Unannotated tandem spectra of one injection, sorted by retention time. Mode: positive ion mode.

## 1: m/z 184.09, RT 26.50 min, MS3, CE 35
m=94.0836 h=23 | m=111.7693 h=37 | m=123.8833 h=326 | m=141.9676 h=999 | m=156.1441 h=71
m=166.1456 h=316

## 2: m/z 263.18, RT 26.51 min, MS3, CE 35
m=195.9385 h=999 | m=247.0561 h=364

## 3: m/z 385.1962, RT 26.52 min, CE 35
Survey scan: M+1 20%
m=169.0948 h=96 | m=171.1360 h=138 | m=220.0658 h=999 | m=222.0912 h=61 | m=222.9045 h=205
m=244.3044 h=49 | m=285.9062 h=443 | m=293.1614 h=102 | m=294.8224 h=49 | m=297.1997 h=91
m=306.9274 h=38 | m=325.2071 h=57 | m=341.1904 h=111 | m=349.1836 h=45 | m=354.8647 h=61
m=356.8329 h=37 | m=367.0038 h=229 | m=369.2193 h=241 | m=373.7954 h=122 | m=374.4065 h=276
m=375.7271 h=268

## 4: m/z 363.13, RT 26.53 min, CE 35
m=227.1828 h=15 | m=245.1363 h=31 | m=252.0555 h=15 | m=256.0062 h=16 | m=263.1707 h=999
m=264.1291 h=40 | m=327.2380 h=26 | m=345.0895 h=386 | m=346.1358 h=60

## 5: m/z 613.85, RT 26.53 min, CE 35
m=203.9852 h=512 | m=328.0948 h=588 | m=366.3188 h=768 | m=497.3710 h=170 | m=523.6497 h=679
m=534.2953 h=349 | m=553.9224 h=137 | m=564.7376 h=999 | m=581.1394 h=398 | m=597.4371 h=878

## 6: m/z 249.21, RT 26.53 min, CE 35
m=100.8603 h=36 | m=116.8902 h=88 | m=133.1641 h=28 | m=150.0896 h=27 | m=158.9504 h=55
m=172.9651 h=999 | m=174.9508 h=51 | m=192.1514 h=14 | m=193.2374 h=44 | m=203.0723 h=46
m=208.1129 h=29 | m=217.8456 h=52 | m=231.0805 h=341 | m=232.0562 h=11 | m=240.1781 h=24
m=243.2964 h=91

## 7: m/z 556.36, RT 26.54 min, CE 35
m=262.9516 h=108 | m=279.1196 h=118 | m=344.2484 h=639 | m=391.1744 h=724 | m=395.2800 h=270
m=419.4447 h=351 | m=448.3733 h=992 | m=461.1277 h=159 | m=474.8449 h=196 | m=492.1766 h=139
m=497.2078 h=999 | m=510.0623 h=295 | m=538.0631 h=292 | m=539.5505 h=423 | m=547.4327 h=278
m=548.2696 h=175

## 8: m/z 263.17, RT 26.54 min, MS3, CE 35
m=75.3473 h=999

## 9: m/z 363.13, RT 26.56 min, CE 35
m=165.9725 h=11 | m=197.9872 h=22 | m=245.2434 h=53 | m=263.2018 h=999 | m=264.2193 h=121
m=301.2831 h=10 | m=303.1142 h=17 | m=345.2406 h=231 | m=346.2401 h=16 | m=350.6632 h=49

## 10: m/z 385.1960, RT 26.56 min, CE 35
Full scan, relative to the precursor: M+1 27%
m=129.0935 h=36 | m=143.0524 h=25 | m=189.1776 h=101 | m=202.1516 h=77 | m=208.0929 h=75
m=220.2406 h=319 | m=227.1043 h=31 | m=237.1663 h=52 | m=244.0158 h=68 | m=262.9797 h=84
m=268.2390 h=184 | m=269.1250 h=42 | m=293.9451 h=126 | m=294.8825 h=64 | m=319.1340 h=45
m=323.1560 h=52 | m=325.1953 h=26 | m=337.3141 h=89 | m=343.7115 h=65 | m=348.4049 h=999
m=349.3690 h=61 | m=353.3929 h=659 | m=356.3481 h=62 | m=365.2851 h=78 | m=367.1724 h=679
m=373.8337 h=152 | m=376.2702 h=346 | m=377.0351 h=70

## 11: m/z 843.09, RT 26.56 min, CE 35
m=488.1420 h=105 | m=547.0566 h=71 | m=561.9008 h=132 | m=629.4304 h=56 | m=671.7532 h=396
m=685.6142 h=120 | m=789.1142 h=188 | m=798.4525 h=127 | m=824.2255 h=212 | m=830.0444 h=999

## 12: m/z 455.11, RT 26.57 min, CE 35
m=128.0472 h=10 | m=167.0072 h=32 | m=202.8374 h=12 | m=226.1305 h=13 | m=237.1748 h=12
m=260.8870 h=13 | m=275.0586 h=133 | m=289.0958 h=13 | m=290.1062 h=14 | m=293.0269 h=999
m=293.9849 h=38 | m=325.2170 h=41 | m=329.1585 h=117 | m=340.2524 h=13 | m=341.2040 h=19
m=406.9109 h=25 | m=421.7517 h=27 | m=425.7429 h=16 | m=427.2203 h=11 | m=436.4120 h=21
m=437.4442 h=98 | m=438.1269 h=15 | m=443.2711 h=30 | m=445.8863 h=51 | m=446.9536 h=18

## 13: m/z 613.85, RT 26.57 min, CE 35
m=414.1323 h=378 | m=431.3125 h=379 | m=515.1375 h=256 | m=561.0219 h=763 | m=577.1512 h=258
m=580.1800 h=219 | m=589.8246 h=999 | m=595.4343 h=182

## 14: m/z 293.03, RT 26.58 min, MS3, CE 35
m=205.0388 h=42 | m=275.0756 h=999

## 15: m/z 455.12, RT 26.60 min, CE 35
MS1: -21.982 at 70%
m=167.1564 h=19 | m=175.9510 h=19 | m=203.0527 h=18 | m=275.2226 h=114 | m=289.8163 h=14
m=293.1571 h=999 | m=294.2144 h=26 | m=311.2409 h=25 | m=325.3917 h=27 | m=326.3806 h=12
m=329.2655 h=132 | m=381.2160 h=17 | m=419.4218 h=25 | m=421.9613 h=34 | m=427.0843 h=129
m=427.9324 h=55 | m=437.4842 h=104 | m=440.3194 h=48 | m=442.7371 h=89

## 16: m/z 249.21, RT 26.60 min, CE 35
m=100.9813 h=42 | m=109.0269 h=29 | m=114.9358 h=308 | m=148.8377 h=37 | m=159.0392 h=88
m=173.0051 h=999 | m=174.8233 h=43 | m=177.2187 h=39 | m=189.0109 h=30 | m=208.0055 h=25
m=220.9702 h=32 | m=230.9046 h=251 | m=231.7549 h=133

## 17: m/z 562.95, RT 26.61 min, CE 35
m=180.0811 h=205 | m=263.2064 h=106 | m=310.2665 h=97 | m=338.1436 h=227 | m=343.2219 h=97
m=400.1237 h=144 | m=432.3323 h=173 | m=439.3419 h=85 | m=441.2939 h=343 | m=444.2115 h=207
m=452.1271 h=832 | m=471.0745 h=167 | m=486.2425 h=250 | m=503.0096 h=284 | m=506.7571 h=999
m=510.4055 h=603 | m=517.5307 h=101 | m=531.7225 h=116 | m=544.9481 h=624

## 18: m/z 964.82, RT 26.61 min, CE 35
m=661.3608 h=710 | m=683.4487 h=556 | m=756.5786 h=660 | m=802.5759 h=999 | m=873.9285 h=502
m=946.5106 h=995

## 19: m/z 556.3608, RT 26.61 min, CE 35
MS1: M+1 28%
m=166.1626 h=101 | m=312.2380 h=336 | m=317.2315 h=191 | m=352.8181 h=234 | m=390.4360 h=508
m=391.1261 h=830 | m=395.1075 h=375 | m=412.3166 h=106 | m=417.9245 h=99 | m=426.1552 h=305
m=428.1614 h=176 | m=438.1848 h=155 | m=447.1067 h=75 | m=460.2437 h=219 | m=463.6936 h=129
m=500.3920 h=110 | m=507.0128 h=662 | m=508.3441 h=87 | m=510.2162 h=223 | m=515.3271 h=200
m=519.8571 h=290 | m=523.7635 h=313 | m=527.6980 h=447 | m=538.1351 h=413 | m=538.8743 h=146
m=544.2576 h=802 | m=545.4369 h=999 | m=547.2057 h=783

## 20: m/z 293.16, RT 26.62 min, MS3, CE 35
m=275.2328 h=999

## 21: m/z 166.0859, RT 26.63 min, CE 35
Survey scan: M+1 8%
m=119.9215 h=999 | m=147.7603 h=19 | m=148.9037 h=112

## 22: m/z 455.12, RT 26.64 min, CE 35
m=166.9810 h=14 | m=275.0734 h=60 | m=279.2566 h=17 | m=288.7136 h=15 | m=290.1647 h=23
m=293.0953 h=999 | m=294.1466 h=34 | m=325.1044 h=20 | m=329.1570 h=45 | m=365.1802 h=21
m=377.3403 h=13 | m=419.3312 h=19 | m=427.3951 h=42 | m=436.3211 h=23 | m=437.3578 h=41
m=438.2526 h=35 | m=444.2146 h=17 | m=446.3248 h=42

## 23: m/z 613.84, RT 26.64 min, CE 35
m=433.1224 h=203 | m=472.1862 h=333 | m=476.2168 h=293 | m=523.5463 h=488 | m=550.2388 h=165
m=566.3394 h=440 | m=569.0889 h=999 | m=595.4118 h=278 | m=596.0229 h=214

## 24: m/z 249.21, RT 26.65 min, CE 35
m=99.0349 h=19 | m=100.8597 h=17 | m=114.8435 h=281 | m=116.9328 h=12 | m=159.1069 h=59
m=172.9583 h=999 | m=176.8888 h=21 | m=189.2144 h=29 | m=192.7721 h=37 | m=202.8708 h=66
m=205.2565 h=44 | m=212.0882 h=28 | m=222.2232 h=77 | m=231.0029 h=445

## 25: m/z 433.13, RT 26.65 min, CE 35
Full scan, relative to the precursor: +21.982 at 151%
m=127.0185 h=265 | m=153.8157 h=171 | m=167.1289 h=216 | m=253.1654 h=105 | m=271.0949 h=999
m=288.8676 h=377 | m=327.3237 h=93 | m=369.1499 h=151 | m=388.7035 h=366 | m=397.0492 h=212
m=397.7809 h=265 | m=411.3124 h=74 | m=414.4994 h=258 | m=415.1702 h=444 | m=420.6725 h=621
m=422.9649 h=336 | m=423.9521 h=303

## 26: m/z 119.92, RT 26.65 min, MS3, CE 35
m=91.0047 h=175 | m=93.0336 h=999 | m=102.9761 h=672

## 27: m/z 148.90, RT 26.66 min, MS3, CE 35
m=130.9236 h=999

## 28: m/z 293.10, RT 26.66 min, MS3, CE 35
m=166.8028 h=44 | m=263.0264 h=20 | m=265.0016 h=191 | m=275.1654 h=999

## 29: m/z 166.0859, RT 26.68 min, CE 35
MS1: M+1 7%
m=119.9157 h=999 | m=147.8402 h=17 | m=148.9860 h=112

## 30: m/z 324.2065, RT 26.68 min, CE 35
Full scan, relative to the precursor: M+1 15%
m=212.0831 h=32 | m=268.1772 h=999

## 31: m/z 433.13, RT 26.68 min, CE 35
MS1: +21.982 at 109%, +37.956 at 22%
m=214.2133 h=43 | m=218.2083 h=43 | m=225.1562 h=23 | m=230.9833 h=23 | m=240.2909 h=20
m=244.7529 h=46 | m=270.9897 h=999 | m=272.1353 h=31 | m=301.3202 h=45 | m=314.7229 h=31
m=316.8309 h=30 | m=320.8409 h=35 | m=327.0620 h=38 | m=342.9404 h=45 | m=344.1940 h=53
m=351.3399 h=40 | m=380.0727 h=32 | m=383.9663 h=128 | m=385.8900 h=79 | m=392.1240 h=28
m=394.3898 h=45 | m=396.8483 h=166 | m=414.5078 h=160 | m=415.2379 h=197 | m=416.3763 h=93
m=417.8701 h=209 | m=420.2182 h=276 | m=424.2907 h=32

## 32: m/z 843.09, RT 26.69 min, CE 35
m=235.8720 h=438 | m=390.5169 h=999 | m=474.1007 h=571 | m=696.5977 h=908

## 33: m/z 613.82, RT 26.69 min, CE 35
m=273.7029 h=379 | m=388.1468 h=336 | m=549.1645 h=331 | m=570.1583 h=184 | m=584.7425 h=361
m=595.0556 h=999 | m=604.6611 h=255

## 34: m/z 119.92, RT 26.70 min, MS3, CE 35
m=91.0324 h=158 | m=92.9306 h=999 | m=102.9550 h=774

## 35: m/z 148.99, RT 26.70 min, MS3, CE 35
m=105.7910 h=89 | m=131.0632 h=999

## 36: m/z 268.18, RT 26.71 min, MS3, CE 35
m=149.0276 h=17 | m=184.2210 h=18 | m=212.0598 h=999 | m=252.1394 h=51

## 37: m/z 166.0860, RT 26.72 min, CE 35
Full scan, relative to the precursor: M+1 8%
m=119.9434 h=999 | m=147.8984 h=20 | m=148.9753 h=101

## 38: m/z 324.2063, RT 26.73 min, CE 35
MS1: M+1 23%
m=212.0089 h=28 | m=268.1138 h=999

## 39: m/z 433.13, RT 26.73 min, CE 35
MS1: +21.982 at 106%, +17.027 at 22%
m=126.9605 h=201 | m=145.0550 h=27 | m=194.9187 h=100 | m=271.1337 h=999 | m=287.1572 h=56
m=288.7227 h=149 | m=313.0991 h=90 | m=319.1378 h=61 | m=335.0458 h=50 | m=340.9675 h=136
m=354.1655 h=89 | m=360.8762 h=39 | m=385.0770 h=68 | m=390.2556 h=131 | m=396.6548 h=29
m=407.6900 h=202 | m=413.8992 h=28 | m=415.3780 h=322 | m=416.3568 h=92 | m=420.9358 h=60
m=423.9150 h=38

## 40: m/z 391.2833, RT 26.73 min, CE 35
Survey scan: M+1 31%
m=112.9500 h=133 | m=148.9297 h=920 | m=167.0322 h=403 | m=167.9773 h=119 | m=215.1303 h=66
m=230.0877 h=124 | m=231.1609 h=204 | m=245.1640 h=40 | m=272.9556 h=573 | m=278.8889 h=392
m=280.2590 h=475 | m=332.8679 h=107 | m=351.3068 h=68 | m=363.6923 h=113 | m=374.1720 h=999
m=382.3618 h=190 | m=383.0336 h=88 | m=384.2420 h=318

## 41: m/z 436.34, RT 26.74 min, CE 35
m=175.0517 h=14 | m=245.2927 h=14 | m=262.1779 h=15 | m=264.0815 h=15 | m=271.1133 h=45
m=279.0107 h=38 | m=284.2772 h=23 | m=289.2336 h=40 | m=306.0219 h=12 | m=311.2566 h=28
m=337.4035 h=30 | m=348.1381 h=22 | m=352.2191 h=36 | m=354.3555 h=17 | m=363.2571 h=27
m=369.3245 h=50 | m=377.8252 h=18 | m=391.0257 h=999 | m=393.1717 h=18 | m=399.8524 h=18
m=403.7858 h=12 | m=415.0913 h=37 | m=417.7751 h=111 | m=418.3858 h=127 | m=419.4223 h=85
m=421.1724 h=23 | m=424.0408 h=45

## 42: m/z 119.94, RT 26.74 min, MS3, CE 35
m=66.2351 h=52 | m=90.9862 h=138 | m=93.0200 h=999 | m=103.2330 h=193

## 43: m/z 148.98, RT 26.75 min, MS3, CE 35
m=111.0427 h=127 | m=112.6044 h=38 | m=130.9336 h=999

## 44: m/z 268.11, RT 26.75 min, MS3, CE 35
m=212.1001 h=999 | m=252.2327 h=51

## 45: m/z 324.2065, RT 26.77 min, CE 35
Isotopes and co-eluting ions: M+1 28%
m=212.0989 h=33 | m=268.1372 h=999

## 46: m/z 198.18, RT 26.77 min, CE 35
m=68.9978 h=88 | m=70.9332 h=35 | m=72.0166 h=82 | m=80.9132 h=75 | m=85.0296 h=67
m=86.0258 h=118 | m=90.9656 h=51 | m=93.0151 h=104 | m=94.9662 h=146 | m=96.9501 h=142
m=100.1320 h=121 | m=104.9684 h=58 | m=106.9877 h=93 | m=111.0860 h=93 | m=113.9997 h=70
m=121.1468 h=157 | m=124.1658 h=73 | m=125.0793 h=50 | m=128.0114 h=92 | m=152.0242 h=44
m=154.8012 h=69 | m=156.0984 h=35 | m=156.9063 h=140 | m=158.8108 h=70 | m=170.0904 h=46
m=179.9886 h=999 | m=181.0904 h=43 | m=188.9601 h=163

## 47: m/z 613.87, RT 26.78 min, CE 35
m=347.8008 h=120 | m=402.3588 h=167 | m=414.0083 h=74 | m=417.4006 h=91 | m=440.4900 h=110
m=447.7766 h=127 | m=450.9291 h=134 | m=451.9458 h=87 | m=457.9436 h=123 | m=470.3528 h=235
m=474.3977 h=98 | m=480.3043 h=83 | m=498.2059 h=138 | m=510.8483 h=83 | m=521.3036 h=146
m=523.1600 h=165 | m=530.1751 h=160 | m=552.3844 h=320 | m=553.9951 h=73 | m=563.0219 h=284
m=568.2193 h=68 | m=578.2767 h=106 | m=581.5101 h=114 | m=583.0283 h=74 | m=588.8007 h=488
m=595.6119 h=429 | m=596.9562 h=85 | m=602.1927 h=999

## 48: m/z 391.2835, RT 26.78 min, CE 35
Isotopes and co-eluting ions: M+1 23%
m=144.9128 h=126 | m=149.0409 h=999 | m=149.8168 h=61 | m=166.9919 h=576 | m=185.1519 h=67
m=210.1612 h=109 | m=234.2008 h=63 | m=244.9947 h=146 | m=260.8705 h=124 | m=262.9845 h=77
m=266.1415 h=292 | m=272.2017 h=114 | m=278.8474 h=448 | m=279.9868 h=449 | m=292.1849 h=97
m=303.2863 h=66 | m=314.3208 h=80 | m=347.3650 h=109 | m=350.9648 h=194 | m=364.4288 h=342
m=365.4331 h=94 | m=366.7537 h=410 | m=371.7206 h=235 | m=373.9970 h=843 | m=374.8758 h=172
m=381.3732 h=183 | m=382.6659 h=128 | m=383.9311 h=199

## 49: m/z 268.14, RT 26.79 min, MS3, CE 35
m=165.9699 h=12 | m=184.2037 h=11 | m=212.1223 h=999 | m=252.1565 h=68

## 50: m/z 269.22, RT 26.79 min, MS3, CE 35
m=159.9986 h=15 | m=212.0620 h=407 | m=213.0491 h=999 | m=253.3267 h=116

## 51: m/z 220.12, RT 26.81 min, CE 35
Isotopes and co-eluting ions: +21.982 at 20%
m=89.8902 h=149 | m=115.9603 h=23 | m=174.0308 h=39 | m=184.0165 h=238 | m=202.0377 h=999

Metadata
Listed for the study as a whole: food metagenome, blank sample
Instrument: LTQ-FT (Thermo Fisher Scientific)
Sample: food: Bread; organism: food metagenome
Project: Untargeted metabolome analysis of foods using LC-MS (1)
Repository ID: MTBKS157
